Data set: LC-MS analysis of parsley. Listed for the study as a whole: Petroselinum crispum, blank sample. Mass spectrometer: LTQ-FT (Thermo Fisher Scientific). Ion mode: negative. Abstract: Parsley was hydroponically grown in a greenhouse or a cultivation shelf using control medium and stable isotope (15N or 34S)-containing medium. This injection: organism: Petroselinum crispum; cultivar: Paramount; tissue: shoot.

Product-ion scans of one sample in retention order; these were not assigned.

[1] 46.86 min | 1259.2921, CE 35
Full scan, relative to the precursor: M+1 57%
- 951.5031 / 1000
- 1054.9368 / 839
- 1230.0879 / 732
- 606.2051 / 459
- 1035.8115 / 375
- 1083.0422 / 358
- 695.2505 / 291
- 1218.4388 / 275
- 1224.7261 / 257
- 1083.8409 / 241

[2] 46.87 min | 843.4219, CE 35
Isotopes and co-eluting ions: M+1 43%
- 825.4042 / 1000
- 667.5916 / 258
- 665.3935 / 225
- 505.4136 / 191
- 813.4245 / 97
- 807.3384 / 79
- 666.9013 / 78
- 824.4517 / 72
- 781.5897 / 55
- 783.3191 / 54

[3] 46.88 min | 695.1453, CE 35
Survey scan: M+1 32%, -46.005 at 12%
- 651.1625 / 1000
- 677.3400 / 196
- 519.4740 / 91
- 575.1963 / 42
- 676.3029 / 40
- 665.2366 / 38
- 357.3038 / 33
- 453.3401 / 24
- 635.3304 / 23

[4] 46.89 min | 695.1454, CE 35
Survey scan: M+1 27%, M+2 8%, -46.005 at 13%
- 677.3900 / 1000
- 651.2479 / 802
- 519.5271 / 465
- 665.4765 / 346
- 676.3246 / 272
- 357.3032 / 269
- 635.0851 / 140
- 518.7564 / 95
- 650.5892 / 92
- 633.3289 / 85

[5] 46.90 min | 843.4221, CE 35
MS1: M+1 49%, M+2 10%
- 825.2984 / 1000
- 667.3391 / 299
- 665.3292 / 201
- 505.3135 / 176
- 813.4299 / 98
- 781.3998 / 77
- 807.4224 / 61
- 783.5628 / 39
- 343.3522 / 36
- 799.3345 / 31

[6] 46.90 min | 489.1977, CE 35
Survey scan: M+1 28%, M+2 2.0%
- 471.3850 / 1000
- 429.2084 / 930
- 174.9677 / 501
- 443.2982 / 453
- 285.0040 / 281
- 284.0351 / 262
- 371.2760 / 258
- 470.7845 / 202
- 173.1295 / 152
- 157.0215 / 132

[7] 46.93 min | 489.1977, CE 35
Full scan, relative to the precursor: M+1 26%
- 471.2377 / 1000
- 429.2550 / 701
- 443.2163 / 345
- 174.9905 / 335
- 285.1090 / 250
- 427.2635 / 139
- 371.3063 / 130
- 156.9880 / 89
- 191.0510 / 78
- 193.1109 / 78

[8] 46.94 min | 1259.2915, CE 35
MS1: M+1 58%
- 891.6077 / 1000
- 1208.5393 / 691
- 639.4926 / 574
- 1145.3843 / 523
- 1085.0203 / 460
- 434.2142 / 179

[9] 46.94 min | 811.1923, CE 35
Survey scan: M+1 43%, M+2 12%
- 767.2111 / 1000

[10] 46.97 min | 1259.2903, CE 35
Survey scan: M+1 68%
- 974.7173 / 1000
- 1157.3052 / 942
- 1084.5610 / 742
- 885.3159 / 595

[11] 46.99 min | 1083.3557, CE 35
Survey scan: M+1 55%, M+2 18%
- 1065.2017 / 1000
- 1023.3132 / 796
- 1064.5690 / 612
- 867.2384 / 537
- 907.2542 / 536
- 727.2129 / 420
- 906.4547 / 419
- 478.2191 / 397
- 921.2107 / 237
- 447.4694 / 234

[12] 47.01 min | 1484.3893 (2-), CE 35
- 1466.5942 / 1000
- 1144.1272 / 102

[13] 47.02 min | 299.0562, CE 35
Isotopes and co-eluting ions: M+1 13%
- 284.0516 / 1000

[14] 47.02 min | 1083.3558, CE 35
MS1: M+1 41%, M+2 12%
- 1064.3837 / 1000
- 795.4664 / 970
- 1065.4283 / 463

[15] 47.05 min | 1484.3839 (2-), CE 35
- 1439.5017 / 1000

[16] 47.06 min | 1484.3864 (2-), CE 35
- 844.0292 / 1000

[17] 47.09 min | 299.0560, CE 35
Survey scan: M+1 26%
- 284.0638 / 1000

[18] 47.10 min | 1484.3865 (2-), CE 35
- 1273.7646 / 1000
- 771.2221 / 341

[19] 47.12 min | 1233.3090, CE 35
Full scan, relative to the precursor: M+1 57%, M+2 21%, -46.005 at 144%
- 417.3052 / 1000
- 933.1079 / 955
- 566.1820 / 655
- 536.2341 / 385

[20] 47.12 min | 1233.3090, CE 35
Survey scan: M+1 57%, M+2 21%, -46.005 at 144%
- 772.0212 / 1000
- 800.8331 / 216
- 742.1912 / 175
- 1161.1315 / 102

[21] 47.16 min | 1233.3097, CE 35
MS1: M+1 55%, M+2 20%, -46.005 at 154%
- 657.2493 / 1000
- 669.4200 / 717
- 1212.9038 / 593

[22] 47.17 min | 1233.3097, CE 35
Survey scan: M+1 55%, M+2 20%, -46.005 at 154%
- 427.0538 / 1000
- 934.1097 / 977
- 1213.5869 / 838
- 1190.5042 / 542
- 1188.9261 / 463

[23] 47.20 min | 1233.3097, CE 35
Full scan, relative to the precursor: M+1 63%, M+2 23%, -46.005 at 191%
- 658.2347 / 1000
- 577.3406 / 955
- 941.5378 / 849
- 1104.7788 / 635

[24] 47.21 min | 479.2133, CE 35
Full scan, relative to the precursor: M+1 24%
- 461.3423 / 1000
- 303.2892 / 909
- 419.1509 / 786
- 317.2694 / 465
- 417.2722 / 288
- 174.9976 / 283
- 361.3311 / 254
- 443.2488 / 155
- 161.0116 / 154
- 435.3238 / 151

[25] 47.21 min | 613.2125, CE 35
- 413.1400 / 1000
- 475.3064 / 940
- 431.2130 / 699
- 199.1942 / 579
- 595.1816 / 70
- 241.1496 / 66
- 373.3610 / 61
- 331.1611 / 40
- 301.2134 / 39
- 457.3046 / 38

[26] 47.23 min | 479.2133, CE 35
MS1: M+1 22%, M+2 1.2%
- 461.3485 / 1000
- 419.2527 / 624
- 303.2204 / 575
- 317.1961 / 291
- 175.0598 / 243
- 160.9600 / 224
- 417.3676 / 205
- 443.2896 / 105
- 157.0050 / 100
- 399.3554 / 66

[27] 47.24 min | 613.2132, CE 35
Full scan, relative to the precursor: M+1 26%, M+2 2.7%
- 413.1289 / 1000
- 431.2093 / 807
- 475.2958 / 801
- 199.0536 / 607
- 241.1122 / 73
- 569.0759 / 62
- 595.3726 / 55
- 373.1273 / 49
- 331.2207 / 33
- 594.2415 / 28

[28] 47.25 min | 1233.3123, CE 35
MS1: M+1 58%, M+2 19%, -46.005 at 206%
- 975.4045 / 1000
- 965.4238 / 990
- 533.0735 / 490
- 1148.4004 / 387
- 1055.4082 / 380
- 1058.3925 / 229
- 1071.2096 / 202
- 1175.1155 / 181

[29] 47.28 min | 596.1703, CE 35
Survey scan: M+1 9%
- 302.1349 / 1000
- 301.1075 / 734
- 476.2278 / 189
- 300.1024 / 132
- 344.1769 / 129
- 326.2056 / 127
- 343.1040 / 86
- 299.1349 / 84
- 325.0662 / 80
- 434.2025 / 64

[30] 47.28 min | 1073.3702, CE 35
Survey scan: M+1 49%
- 479.2123 / 1000
- 593.2543 / 65
- 1058.3846 / 49
- 800.3467 / 38
- 519.0026 / 30
- 1028.8978 / 22
- 957.3450 / 22
- 1011.5137 / 21

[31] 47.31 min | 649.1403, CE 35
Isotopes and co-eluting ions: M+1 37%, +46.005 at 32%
- 605.1403 / 1000
- 516.8568 / 485
- 630.3411 / 267
- 631.2492 / 234
- 355.1723 / 205
- 529.0370 / 201
- 399.0940 / 135
- 427.1215 / 133
- 396.9310 / 102
- 499.0895 / 85

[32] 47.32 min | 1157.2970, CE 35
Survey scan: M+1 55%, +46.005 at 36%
- 1079.2815 / 1000
- 1139.5292 / 856
- 979.7340 / 554
- 1113.3414 / 496
- 881.2245 / 337
- 1067.4639 / 327
- 452.3512 / 302
- 845.4382 / 302
- 975.5226 / 302
- 981.1685 / 295

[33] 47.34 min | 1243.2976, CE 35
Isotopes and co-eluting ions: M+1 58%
- 931.1758 / 1000
- 1031.5593 / 805
- 609.9500 / 706
- 1081.0372 / 693
- 1228.4075 / 530
- 1038.2117 / 512
- 1225.7097 / 336
- 396.2142 / 321
- 1037.4192 / 262
- 517.1301 / 194

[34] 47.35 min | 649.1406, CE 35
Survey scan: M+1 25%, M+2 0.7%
- 606.1919 / 1000
- 605.4429 / 564
- 631.4322 / 434
- 519.2048 / 303
- 473.3412 / 234
- 548.0947 / 173
- 630.8277 / 160
- 609.2798 / 158
- 315.1501 / 152
- 487.6741 / 146

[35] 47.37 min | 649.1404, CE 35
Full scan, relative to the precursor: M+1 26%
- 606.3245 / 1000
- 605.6631 / 893
- 632.2541 / 890
- 315.1887 / 690
- 635.9406 / 645
- 519.2560 / 407
- 473.3865 / 344
- 631.4105 / 334
- 607.8951 / 312
- 561.7657 / 263

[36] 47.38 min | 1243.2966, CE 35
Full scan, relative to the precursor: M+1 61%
- 575.2482 / 1000
- 500.9912 / 974
- 931.3401 / 919
- 764.5264 / 671
- 544.1789 / 537
- 1121.4163 / 389
- 989.2822 / 373
- 1199.6248 / 311
- 604.8270 / 303
- 468.2189 / 188

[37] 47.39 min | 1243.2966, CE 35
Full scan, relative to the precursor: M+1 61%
- 1214.1899 / 1000
- 876.1453 / 689
- 1226.3235 / 591
- 496.3351 / 468
- 930.9326 / 414
- 961.9520 / 412
- 1123.4923 / 404
- 517.3413 / 348
- 1122.1808 / 318
- 648.1510 / 311

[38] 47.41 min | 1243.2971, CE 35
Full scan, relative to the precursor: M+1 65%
- 756.3170 / 1000
- 763.4216 / 661
- 1024.4814 / 594
- 1200.3734 / 555
- 1199.3289 / 396
- 1123.1354 / 380
- 1226.3384 / 337
- 436.3966 / 335
- 901.5461 / 232
- 1120.6162 / 217

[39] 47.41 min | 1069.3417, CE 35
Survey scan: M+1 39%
- 893.3940 / 1000
- 601.3020 / 419
- 563.5148 / 394
- 1025.2686 / 374
- 1006.4581 / 310
- 798.7245 / 303
- 1022.4014 / 258
- 922.4398 / 243
- 582.1384 / 209
- 967.0873 / 202

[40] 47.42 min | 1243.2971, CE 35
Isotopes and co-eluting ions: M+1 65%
- 932.2189 / 1000
- 725.3056 / 756
- 517.1962 / 528
- 1183.4807 / 477
- 477.2515 / 420
- 1213.4036 / 412
- 1051.3656 / 365
- 1123.5073 / 347
- 1200.7551 / 321
- 1201.4287 / 298

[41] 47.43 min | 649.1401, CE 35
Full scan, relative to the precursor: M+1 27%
- 607.1158 / 1000
- 315.0656 / 358
- 609.1778 / 198
- 633.2008 / 191
- 636.2144 / 105
- 519.3578 / 99
- 591.1281 / 69
- 300.1278 / 62
- 615.3438 / 44
- 605.2397 / 40

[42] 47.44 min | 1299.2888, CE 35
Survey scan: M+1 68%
- 1179.6404 / 1000
- 1026.2114 / 588
- 764.6245 / 586
- 1281.3635 / 439
- 1017.4916 / 366
- 1249.2056 / 335
- 1033.8590 / 285

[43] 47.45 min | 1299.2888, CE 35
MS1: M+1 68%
- 545.1456 / 1000
- 1137.2548 / 830
- 888.1353 / 828
- 1196.1820 / 679
- 605.0750 / 623
- 806.8923 / 409
- 648.5629 / 409
- 1121.1060 / 297
- 981.7296 / 292
- 1238.4629 / 292

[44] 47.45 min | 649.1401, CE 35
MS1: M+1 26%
- 607.2623 / 1000
- 315.1078 / 597
- 609.1801 / 260
- 606.0399 / 240
- 633.2638 / 228
- 519.2819 / 176
- 636.2440 / 165
- 591.3129 / 132
- 300.0903 / 125
- 615.1726 / 98

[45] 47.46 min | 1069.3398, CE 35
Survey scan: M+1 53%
- 587.1003 / 1000
- 649.2699 / 794
- 1009.3771 / 791
- 863.8085 / 554
- 1025.2495 / 517
- 949.3613 / 491
- 893.3389 / 463
- 500.9336 / 449
- 1051.5095 / 434
- 907.2620 / 320

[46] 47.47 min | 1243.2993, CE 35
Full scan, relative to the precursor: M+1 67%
- 937.1958 / 1000
- 1069.0649 / 510
- 1200.9656 / 329
- 980.7787 / 279
- 992.9385 / 248
- 715.3710 / 246
- 1208.2769 / 244
- 793.5872 / 210
- 638.3165 / 198
- 784.4111 / 193

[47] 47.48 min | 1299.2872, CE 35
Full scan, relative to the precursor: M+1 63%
- 1280.6318 / 1000
- 1123.6130 / 750
- 1107.7839 / 673
- 1094.3276 / 586
- 1212.7932 / 461
- 1267.3383 / 422
- 1122.3604 / 381

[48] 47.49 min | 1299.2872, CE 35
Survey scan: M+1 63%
- 605.2504 / 1000
- 648.7938 / 322
- 545.2949 / 306
- 1256.0204 / 252
- 563.2220 / 197
- 1005.8512 / 157
- 942.9370 / 126
- 945.0621 / 122
- 1281.3757 / 94
- 1212.6155 / 78

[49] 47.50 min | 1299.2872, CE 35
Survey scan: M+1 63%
- 1256.8142 / 1000
- 1125.4948 / 678
- 1224.3658 / 461
- 1214.6375 / 437
- 1123.4697 / 350
- 976.4191 / 338
- 1213.5464 / 305
- 1267.5515 / 239
- 1257.5015 / 155
- 1148.5918 / 128

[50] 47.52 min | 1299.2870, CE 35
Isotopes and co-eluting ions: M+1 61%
- 1250.3989 / 1000
- 1281.8268 / 674
- 1283.4766 / 652
- 1188.6390 / 639
- 1223.4768 / 610
- 753.0614 / 454
- 544.8975 / 363

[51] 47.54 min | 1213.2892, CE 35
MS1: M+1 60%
- 1137.7415 / 1000
- 1165.2531 / 677
- 1006.6658 / 365
- 1195.3203 / 334
- 1036.2106 / 290
- 751.3911 / 273
- 1169.0183 / 238
- 681.1493 / 235
- 1193.9153 / 217
- 909.4226 / 206

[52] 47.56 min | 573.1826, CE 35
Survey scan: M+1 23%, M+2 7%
- 399.1270 / 1000
- 417.0742 / 723
- 529.2470 / 556
- 373.2632 / 203
- 555.2476 / 126
- 173.0884 / 108
- 285.1067 / 84
- 241.1189 / 54
- 267.0849 / 20

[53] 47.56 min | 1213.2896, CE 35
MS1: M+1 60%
- 1177.4908 / 1000
- 1139.3977 / 753
- 1037.4177 / 665
- 1034.9866 / 625
- 901.3450 / 406
- 1085.2748 / 406
- 725.3975 / 380
- 1183.3976 / 309
- 672.1562 / 271
- 591.4460 / 223

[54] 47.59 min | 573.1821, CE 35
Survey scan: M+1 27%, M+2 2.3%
- 399.1693 / 1000
- 417.1526 / 704
- 529.2080 / 512
- 373.1971 / 190
- 555.2631 / 118
- 173.1389 / 115
- 285.0452 / 66
- 241.1052 / 64
- 267.1915 / 28
- 441.1683 / 22

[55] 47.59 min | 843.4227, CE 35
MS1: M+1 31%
- 825.3342 / 1000
- 667.5081 / 463
- 799.1192 / 301
- 505.3887 / 174
- 824.6880 / 84
- 666.6583 / 76
- 807.4140 / 64
- 781.3949 / 39
- 681.2852 / 37
- 763.5357 / 28

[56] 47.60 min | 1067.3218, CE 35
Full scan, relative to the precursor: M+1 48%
- 891.2697 / 1000
- 1049.1716 / 184
- 1023.3099 / 156
- 493.3819 / 122
- 814.1433 / 103
- 1006.6360 / 100
- 652.4403 / 94
- 761.7247 / 91
- 634.7623 / 85
- 531.3890 / 76

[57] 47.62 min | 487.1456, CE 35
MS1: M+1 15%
- 399.1353 / 1000
- 417.1568 / 85
- 151.9988 / 32
- 285.1689 / 29
- 355.2860 / 22
- 381.1868 / 22
- 469.1113 / 21

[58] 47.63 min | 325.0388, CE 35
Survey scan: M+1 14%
- 245.0605 / 1000

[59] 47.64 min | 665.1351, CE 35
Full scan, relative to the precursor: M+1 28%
- 489.3870 / 1000
- 647.2128 / 721
- 646.3232 / 599
- 488.3814 / 574
- 487.3054 / 318
- 503.0011 / 280
- 605.0929 / 255
- 457.4454 / 206
- 603.4744 / 190
- 602.4568 / 180

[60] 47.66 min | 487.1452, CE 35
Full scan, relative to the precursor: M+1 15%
- 399.1582 / 1000
- 417.2055 / 83
- 441.2032 / 74
- 152.0602 / 24
- 285.1521 / 24
- 469.2491 / 22

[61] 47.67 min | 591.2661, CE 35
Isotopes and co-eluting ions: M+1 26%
- 573.3474 / 1000
- 415.2516 / 292
- 531.2335 / 168
- 333.1706 / 65
- 555.3125 / 45
- 473.3878 / 35
- 549.3293 / 33
- 485.2963 / 27
- 193.1109 / 26
- 547.3453 / 25

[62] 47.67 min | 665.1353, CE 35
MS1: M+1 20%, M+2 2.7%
- 647.2613 / 1000
- 488.4509 / 956
- 646.3079 / 934
- 489.2546 / 716
- 621.3774 / 303
- 507.5283 / 293
- 602.3974 / 271
- 503.2231 / 268
- 620.3968 / 214
- 605.3073 / 195

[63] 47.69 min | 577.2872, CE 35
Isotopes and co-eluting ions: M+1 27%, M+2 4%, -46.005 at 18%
- 269.1117 / 1000
- 533.2704 / 434
- 559.4774 / 337
- 431.1824 / 313
- 531.2700 / 283
- 535.3460 / 247
- 373.3079 / 217
- 415.0905 / 180
- 403.0593 / 155
- 517.3705 / 125

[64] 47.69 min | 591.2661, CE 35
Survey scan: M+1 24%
- 573.2457 / 1000
- 415.3262 / 239
- 531.3533 / 217
- 555.4609 / 76
- 511.0411 / 48
- 175.1592 / 46
- 173.1165 / 44
- 547.0905 / 43
- 473.3680 / 38
- 459.3251 / 36

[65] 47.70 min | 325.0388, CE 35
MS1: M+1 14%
- 245.0850 / 1000

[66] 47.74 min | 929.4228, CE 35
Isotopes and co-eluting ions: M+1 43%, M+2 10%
- 885.3691 / 1000
- 911.2441 / 237
- 753.6357 / 122
- 604.8734 / 99
- 767.5082 / 92
- 841.2660 / 77
- 825.3181 / 50
- 839.3024 / 48
- 751.4628 / 46
- 658.7357 / 44

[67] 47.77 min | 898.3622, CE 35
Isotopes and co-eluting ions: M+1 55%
- 880.2272 / 1000
- 534.1578 / 37
- 850.2295 / 36
- 868.3881 / 30
- 862.3586 / 25
- 836.3797 / 22

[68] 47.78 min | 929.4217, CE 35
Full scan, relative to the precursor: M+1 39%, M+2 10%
- 885.4136 / 1000
- 911.1599 / 169
- 767.1183 / 82
- 499.1623 / 80
- 869.4274 / 61
- 398.7263 / 58
- 647.0798 / 56
- 710.3452 / 44
- 529.0583 / 36
- 839.1292 / 36

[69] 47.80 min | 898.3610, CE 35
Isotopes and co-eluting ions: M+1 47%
- 880.2234 / 1000
- 850.3642 / 52
- 534.2726 / 41
- 862.3676 / 29
- 868.3102 / 25
- 836.2501 / 24

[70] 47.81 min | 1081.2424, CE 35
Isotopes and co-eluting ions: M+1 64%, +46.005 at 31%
- 905.5148 / 1000
- 1063.3768 / 559
- 903.3652 / 421
- 485.8395 / 404
- 459.3261 / 336
- 742.3006 / 297
- 904.1101 / 254
- 1045.7936 / 248
- 1019.7515 / 224
- 812.8645 / 212

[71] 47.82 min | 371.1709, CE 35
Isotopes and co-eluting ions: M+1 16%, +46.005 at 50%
- 311.1654 / 1000
- 353.2490 / 120
- 203.1944 / 116
- 327.2558 / 101
- 341.2336 / 95
- 339.1662 / 72
- 120.9012 / 58
- 291.2815 / 54
- 223.2281 / 50
- 329.1574 / 40

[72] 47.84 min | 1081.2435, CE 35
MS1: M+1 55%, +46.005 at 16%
- 905.6787 / 1000
- 732.7760 / 603
- 743.4728 / 586
- 919.6853 / 579
- 418.1141 / 505
- 811.3429 / 396
- 1064.6616 / 316
- 662.1573 / 309
- 1037.2717 / 306
- 1053.4492 / 305

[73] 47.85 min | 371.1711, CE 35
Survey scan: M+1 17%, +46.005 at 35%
- 311.0904 / 1000
- 355.4099 / 152
- 327.1666 / 108
- 203.1354 / 105
- 328.9381 / 85
- 343.1377 / 75
- 344.1030 / 69
- 341.3072 / 65
- 251.1355 / 58
- 161.0146 / 49

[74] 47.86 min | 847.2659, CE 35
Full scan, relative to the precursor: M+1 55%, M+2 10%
- 803.2162 / 1000
- 802.3312 / 843
- 828.3215 / 802
- 829.3149 / 561
- 670.2440 / 448
- 519.1002 / 388
- 671.3829 / 209
- 817.3699 / 197
- 431.0402 / 189
- 787.2275 / 182

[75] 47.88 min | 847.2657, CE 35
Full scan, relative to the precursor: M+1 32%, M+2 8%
- 803.4253 / 1000
- 829.1717 / 537
- 519.1201 / 438
- 828.3207 / 420
- 431.2106 / 338
- 685.2838 / 332
- 802.4007 / 260
- 669.7551 / 226
- 670.8036 / 222
- 816.4352 / 221

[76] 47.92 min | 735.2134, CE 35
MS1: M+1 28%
- 563.2048 / 1000
- 545.1409 / 270
- 269.0616 / 169
- 717.1940 / 150
- 591.2830 / 71
- 657.1177 / 39
- 675.1738 / 35
- 465.1676 / 30
- 633.2867 / 22

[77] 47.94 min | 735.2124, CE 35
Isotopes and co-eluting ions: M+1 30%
- 563.1592 / 1000
- 545.2188 / 264
- 269.0585 / 177
- 717.1415 / 119
- 591.3189 / 57
- 675.2430 / 47
- 465.2545 / 38
- 657.1905 / 32
- 633.2928 / 22

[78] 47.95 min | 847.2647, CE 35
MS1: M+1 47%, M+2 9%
- 804.3091 / 1000
- 830.2921 / 851
- 672.4593 / 424
- 788.2268 / 281
- 685.2640 / 204
- 716.0694 / 196
- 315.2121 / 177
- 786.3028 / 174
- 492.3392 / 169
- 507.3428 / 136

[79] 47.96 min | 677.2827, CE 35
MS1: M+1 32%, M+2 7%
- 617.2785 / 1000
- 659.3271 / 433
- 645.3671 / 152
- 520.2502 / 86
- 585.2693 / 79
- 627.3193 / 62
- 488.3279 / 30
- 402.1927 / 30
- 644.2722 / 29

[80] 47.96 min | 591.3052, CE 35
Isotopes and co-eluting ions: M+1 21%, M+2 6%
- 573.1385 / 1000
- 531.2844 / 426
- 549.6039 / 377
- 547.3989 / 300
- 515.4427 / 261
- 414.1238 / 250
- 315.1531 / 219
- 415.3748 / 152
- 550.2208 / 150
- 571.4999 / 147

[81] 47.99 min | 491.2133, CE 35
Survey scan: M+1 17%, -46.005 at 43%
- 445.1711 / 1000
- 311.1248 / 27
- 473.1839 / 21

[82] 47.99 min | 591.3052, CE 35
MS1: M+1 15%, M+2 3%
- 573.2429 / 1000
- 399.1826 / 398
- 429.2489 / 358
- 530.8941 / 342
- 315.1501 / 306
- 380.8904 / 299
- 288.3290 / 275
- 511.7061 / 239
- 330.2739 / 239
- 181.0012 / 221

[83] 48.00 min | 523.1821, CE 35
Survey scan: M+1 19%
- 163.0864 / 1000
- 359.2601 / 653
- 343.1669 / 258
- 449.1058 / 203
- 215.0891 / 200
- 505.2945 / 158
- 361.3928 / 100
- 325.0350 / 93
- 299.1074 / 65
- 257.1494 / 58

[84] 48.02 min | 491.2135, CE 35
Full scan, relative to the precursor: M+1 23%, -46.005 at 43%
- 445.3228 / 1000
- 473.4192 / 245
- 311.1910 / 143
- 431.3557 / 128
- 329.3756 / 100
- 315.1035 / 99
- 287.1906 / 94
- 397.1579 / 90
- 175.0651 / 57
- 447.2032 / 57

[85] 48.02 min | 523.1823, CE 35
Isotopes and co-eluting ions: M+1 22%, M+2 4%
- 163.0342 / 1000
- 359.1843 / 597
- 343.2506 / 273
- 215.1676 / 213
- 449.0871 / 207
- 505.0847 / 158
- 361.3976 / 114
- 477.1414 / 75
- 381.1285 / 74
- 479.2394 / 67

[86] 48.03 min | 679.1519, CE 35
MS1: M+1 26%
- 618.2968 / 1000
- 660.2400 / 552
- 502.3046 / 256
- 646.3743 / 139
- 617.4289 / 95
- 521.2612 / 71
- 628.2382 / 66
- 586.3932 / 46
- 661.2055 / 29
- 520.1578 / 24

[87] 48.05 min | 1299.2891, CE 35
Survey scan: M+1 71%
- 1197.2400 / 1000
- 1219.1423 / 408
- 814.4797 / 401

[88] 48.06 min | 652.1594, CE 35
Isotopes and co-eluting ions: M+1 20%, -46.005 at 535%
- 608.1964 / 1000
- 315.1542 / 203
- 634.2704 / 155
- 316.2450 / 126
- 610.1009 / 99
- 592.2157 / 81
- 519.3578 / 80
- 633.3348 / 74
- 506.3150 / 62
- 505.2848 / 51

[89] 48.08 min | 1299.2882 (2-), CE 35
- 1123.2275 / 1000
- 1255.5320 / 884
- 1254.5410 / 805
- 1006.9586 / 583
- 629.6169 / 530
- 950.9658 / 381
- 1103.4156 / 331

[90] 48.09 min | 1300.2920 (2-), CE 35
- 853.4554 / 1000
- 1252.4044 / 735
- 1281.7424 / 521
- 1264.2419 / 516
- 814.3867 / 420

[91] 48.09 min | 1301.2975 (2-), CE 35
- 605.2008 / 1000
- 606.1802 / 824
- 1211.3735 / 229
- 563.2419 / 219
- 564.3265 / 189
- 545.2130 / 98
- 1255.6648 / 86
- 649.8895 / 55
- 648.9433 / 53
- 546.2246 / 41

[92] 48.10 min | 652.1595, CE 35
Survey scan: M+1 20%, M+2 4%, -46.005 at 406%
- 608.2680 / 1000
- 609.2732 / 39
- 607.3804 / 36
- 634.4130 / 36
- 315.0979 / 33
- 505.3695 / 28
- 610.2934 / 24
- 592.3751 / 23
- 633.3398 / 22

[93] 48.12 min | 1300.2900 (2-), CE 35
- 605.3116 / 1000
- 1282.8503 / 835
- 673.0502 / 558
- 1047.0039 / 380

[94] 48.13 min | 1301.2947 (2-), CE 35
- 606.2080 / 1000
- 605.2426 / 792
- 1211.8794 / 131
- 1211.1406 / 120
- 564.0317 / 57
- 1205.8478 / 55
- 1255.4740 / 53
- 1282.0496 / 51
- 563.0289 / 46
- 1219.9810 / 41

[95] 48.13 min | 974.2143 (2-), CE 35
- 930.3558 / 1000
- 929.7308 / 643
- 555.2180 / 251
- 756.2740 / 162
- 797.2836 / 145
- 635.4023 / 145
- 956.1166 / 124
- 931.7795 / 60
- 761.9843 / 33

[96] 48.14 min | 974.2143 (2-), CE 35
- 930.2615 / 1000
- 956.4744 / 125
- 854.3925 / 116
- 812.3875 / 52
- 299.5609 / 43
- 531.6619 / 39
- 574.0996 / 32
- 840.1041 / 30

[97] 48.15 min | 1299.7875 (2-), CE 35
- 605.1429 / 1000
- 1210.6086 / 62
- 648.4967 / 50
- 1255.2546 / 36
- 1254.5596 / 35

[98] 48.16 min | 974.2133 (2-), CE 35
- 751.3211 / 1000
- 955.6396 / 564
- 913.6925 / 420
- 929.3691 / 260
- 718.2512 / 161
- 746.5815 / 146
- 799.5186 / 146
- 353.0866 / 133

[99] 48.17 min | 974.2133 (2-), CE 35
- 930.3723 / 1000
- 843.2236 / 627
- 530.2780 / 224
- 927.7924 / 146
- 636.4391 / 120

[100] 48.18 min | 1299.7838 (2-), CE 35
- 605.1466 / 1000
- 1210.4907 / 71
- 648.7399 / 68
- 1254.5935 / 57
- 473.2639 / 31
